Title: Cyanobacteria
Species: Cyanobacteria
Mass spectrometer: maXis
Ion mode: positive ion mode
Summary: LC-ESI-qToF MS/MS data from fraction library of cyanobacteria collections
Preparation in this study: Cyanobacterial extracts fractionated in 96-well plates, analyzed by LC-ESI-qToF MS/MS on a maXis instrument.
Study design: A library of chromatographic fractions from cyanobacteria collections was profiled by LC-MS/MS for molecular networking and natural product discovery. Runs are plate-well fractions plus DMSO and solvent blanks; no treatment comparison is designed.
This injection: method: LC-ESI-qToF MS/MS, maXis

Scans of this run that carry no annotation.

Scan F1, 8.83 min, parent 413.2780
mass 172.958 i 57 / mass 202.125 i 51 / mass 202.986 i 49 / mass 203.133 i 60 / mass 213.029 i 69 / mass 220.933 i 49 / mass 245.119 i 53 / mass 252.775 i 93
mass 278.894 i 40 / mass 286.042 i 51 / mass 288.915 i 69 / mass 301.215 i 60 / mass 347.127 i 47 / mass 347.256 i 53 / mass 353.245 i 100 / mass 354.253 i 45
mass 371.154 i 64 / mass 411.045 i 40 / mass 411.192 i 61 / mass 411.232 i 49 / mass 411.339 i 37

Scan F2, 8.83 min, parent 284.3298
mass 102.089 i 79 / mass 191.169 i 100 / mass 202.156 i 70 / mass 216.918 i 75 / mass 217.188 i 71 / mass 223.032 i 68 / mass 237.880 i 66 / mass 246.029 i 95
mass 261.891 i 71 / mass 276.181 i 86 / mass 282.286 i 64

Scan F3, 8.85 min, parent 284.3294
mass 107.080 i 100 / mass 110.057 i 68 / mass 111.079 i 78 / mass 134.102 i 78 / mass 139.113 i 68 / mass 141.044 i 92 / mass 143.093 i 65 / mass 151.183 i 67
mass 156.995 i 72 / mass 171.123 i 85 / mass 171.913 i 65 / mass 245.878 i 55 / mass 247.248 i 67 / mass 268.292 i 67 / mass 269.967 i 77 / mass 282.230 i 57

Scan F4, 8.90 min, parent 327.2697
mass 119.089 i 23 / mass 143.058 i 28 / mass 147.074 i 22 / mass 162.901 i 26 / mass 165.130 i 38 / mass 175.008 i 27 / mass 181.879 i 25 / mass 183.102 i 30
mass 188.029 i 26 / mass 207.029 i 26 / mass 257.106 i 31 / mass 267.166 i 24 / mass 277.171 i 25 / mass 285.155 i 23 / mass 286.137 i 26 / mass 286.313 i 100
mass 303.935 i 24 / mass 307.169 i 22 / mass 325.161 i 23 / mass 325.234 i 28

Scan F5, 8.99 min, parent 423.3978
mass 158.960 i 65 / mass 173.007 i 49 / mass 217.120 i 54 / mass 220.934 i 100 / mass 226.951 i 58 / mass 240.020 i 54 / mass 254.187 i 50 / mass 267.201 i 49
mass 288.936 i 51 / mass 290.916 i 67 / mass 293.142 i 45 / mass 295.197 i 60 / mass 297.193 i 62 / mass 313.204 i 51 / mass 330.839 i 50 / mass 355.836 i 46
mass 357.140 i 46 / mass 361.277 i 72 / mass 361.303 i 49 / mass 376.057 i 50 / mass 390.213 i 53 / mass 407.222 i 54 / mass 421.239 i 49

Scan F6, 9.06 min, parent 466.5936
mass 122.068 i 50 / mass 146.938 i 55 / mass 172.910 i 50 / mass 175.057 i 41 / mass 193.132 i 49 / mass 194.095 i 49 / mass 226.960 i 58 / mass 235.131 i 42
mass 239.130 i 60 / mass 242.291 i 100 / mass 251.059 i 60 / mass 265.982 i 45 / mass 288.919 i 49 / mass 291.189 i 48 / mass 294.813 i 43 / mass 337.203 i 66
mass 377.876 i 40 / mass 412.951 i 53 / mass 433.763 i 80 / mass 442.187 i 57 / mass 463.261 i 50 / mass 463.321 i 57 / mass 463.381 i 42 / mass 464.320 i 53

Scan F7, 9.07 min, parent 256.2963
mass 97.101 i 100 / mass 122.059 i 37 / mass 154.192 i 34 / mass 156.971 i 42 / mass 171.946 i 43 / mass 196.068 i 39 / mass 199.114 i 42 / mass 215.139 i 37
mass 220.749 i 48 / mass 238.257 i 44 / mass 252.958 i 34 / mass 254.247 i 38

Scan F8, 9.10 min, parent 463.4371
mass 116.054 i 71 / mass 177.090 i 85 / mass 193.016 i 100 / mass 203.113 i 75 / mass 204.123 i 64 / mass 219.094 i 75 / mass 244.956 i 90 / mass 245.292 i 93
mass 256.837 i 66 / mass 259.167 i 66 / mass 279.231 i 71 / mass 365.148 i 61 / mass 369.717 i 70 / mass 379.138 i 64 / mass 385.224 i 78 / mass 399.358 i 80
mass 417.383 i 78 / mass 427.369 i 64 / mass 428.241 i 88 / mass 436.399 i 76 / mass 445.374 i 59 / mass 461.234 i 68

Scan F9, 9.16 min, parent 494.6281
mass 161.127 i 67 / mass 168.935 i 53 / mass 201.177 i 63 / mass 214.156 i 55 / mass 220.930 i 100 / mass 226.949 i 51 / mass 257.056 i 55 / mass 270.309 i 100
mass 288.922 i 60 / mass 290.005 i 53 / mass 297.237 i 69 / mass 313.212 i 58 / mass 336.811 i 58 / mass 354.245 i 53 / mass 357.157 i 52 / mass 362.919 i 55
mass 375.208 i 60 / mass 378.882 i 62 / mass 385.233 i 59 / mass 398.260 i 64 / mass 421.456 i 66 / mass 457.331 i 56 / mass 492.398 i 53 / mass 492.548 i 49

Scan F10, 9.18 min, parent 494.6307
mass 158.964 i 26 / mass 158.982 i 26 / mass 195.091 i 30 / mass 200.199 i 34 / mass 220.090 i 36 / mass 220.932 i 63 / mass 226.950 i 100 / mass 242.281 i 27
mass 271.901 i 41 / mass 278.177 i 27 / mass 288.923 i 36 / mass 288.952 i 26 / mass 317.073 i 26 / mass 331.327 i 28 / mass 339.207 i 26 / mass 356.901 i 31
mass 361.877 i 27 / mass 362.923 i 56 / mass 375.150 i 28 / mass 386.230 i 32 / mass 397.268 i 28 / mass 401.200 i 32 / mass 404.827 i 39 / mass 424.897 i 24
mass 425.129 i 29 / mass 428.145 i 35 / mass 479.394 i 26 / mass 492.553 i 45

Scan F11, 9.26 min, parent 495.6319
mass 113.096 i 36 / mass 149.001 i 38 / mass 149.059 i 31 / mass 158.963 i 28 / mass 161.091 i 29 / mass 204.154 i 29 / mass 217.964 i 31 / mass 226.953 i 100
mass 241.044 i 30 / mass 242.281 i 33 / mass 252.872 i 31 / mass 253.163 i 33 / mass 275.149 i 37 / mass 288.922 i 29 / mass 316.163 i 31 / mass 344.007 i 33
mass 362.934 i 34 / mass 395.348 i 40 / mass 396.444 i 28 / mass 423.277 i 30 / mass 467.304 i 52 / mass 492.302 i 45 / mass 493.548 i 36

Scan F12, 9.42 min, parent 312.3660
mass 201.878 i 94 / mass 226.953 i 96 / mass 232.893 i 61 / mass 242.281 i 100 / mass 243.935 i 82 / mass 260.870 i 90 / mass 310.144 i 80 / mass 310.309 i 63
